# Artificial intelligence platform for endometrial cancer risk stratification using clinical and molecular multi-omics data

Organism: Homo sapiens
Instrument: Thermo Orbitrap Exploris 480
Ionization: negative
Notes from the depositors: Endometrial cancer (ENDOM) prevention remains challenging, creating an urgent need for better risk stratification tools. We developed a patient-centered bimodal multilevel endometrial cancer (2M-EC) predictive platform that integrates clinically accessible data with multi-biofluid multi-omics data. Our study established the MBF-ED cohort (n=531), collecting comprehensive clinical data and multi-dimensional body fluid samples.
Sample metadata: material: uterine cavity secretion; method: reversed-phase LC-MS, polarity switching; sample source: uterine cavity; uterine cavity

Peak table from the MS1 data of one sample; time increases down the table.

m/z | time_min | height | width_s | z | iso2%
840.531 | 10.22 | 7.2e5 | 5 | - | -
445.369 | 10.22 | 4.3e5 | 3 | - | -
770.512 | 10.23 | 8.5e5 | 3 | 1 | -
870.622 | 10.23 | 6.6e5 | 16 | - | -
671.466 | 10.23 | 4.5e5 | 8 | 1 | -
685.481 | 10.25 | 2.4e6 | 7 | 1 | 13
790.540 | 10.25 | 1.2e6 | 9 | 1 | -
711.498 | 10.25 | 9.8e5 | 9 | - | -
529.426 | 10.25 | 6.0e5 | 4 | 1 | -
559.473 | 10.26 | 2.0e6 | 16 | 1 | -
791.486 | 10.26 | 7.3e5 | 8 | 1 | -
158.967 | 10.26 | 6.0e5 | 11 | - | -
736.491 | 10.27 | 1.1e6 | 4 | 1 | -
726.544 | 10.27 | 6.7e5 | 4 | 1 | -
479.320 | 10.28 | 1.5e6 | 3 | 1 | -
395.389 | 10.28 | 1.2e6 | 5 | 1 | -
569.478 | 10.28 | 4.8e5 | 3 | - | -
752.558 | 10.28 | 3.9e5 | 5 | 1 | -
797.535 | 10.28 | 3.9e5 | 3 | 1 | -
102.932 | 10.29 | 3.4e6 | 31 | - | -
788.546 | 10.29 | 2.7e6 | 6 | 1 | -
712.497 | 10.29 | 6.9e5 | 5 | 1 | -
814.513 | 10.29 | 5.2e5 | 5 | - | -
700.528 | 10.30 | 1.4e6 | 6 | 1 | -
838.557 | 10.31 | 1.6e6 | 9 | 1 | -
867.513 | 10.32 | 2.7e6 | 5 | 1 | -
472.347 | 10.32 | 1.8e6 | 5 | 1 | -
738.508 | 10.33 | 2.3e6 | 4 | 1 | -
425.364 | 10.33 | 1.1e6 | 5 | 1 | -
767.486 | 10.33 | 6.8e5 | 8 | 1 | -
351.327 | 10.33 | 5.7e5 | 5 | - | -
661.438 | 10.33 | 4.5e5 | 5 | 1 | -
90.835 | 10.33 | 4.5e5 | 6 | - | -
843.513 | 10.35 | 2.1e6 | 5 | 1 | -
446.331 | 10.36 | 1.3e6 | 4 | 1 | -
505.239 | 10.36 | 6.0e5 | 5 | 1 | -
115.915 | 10.36 | 4.0e5 | 7 | - | -
465.339 | 10.36 | 3.8e5 | 9 | - | -
791.517 | 10.37 | 1.5e6 | 3 | 1 | -
814.561 | 10.37 | 8.7e5 | 14 | - | -
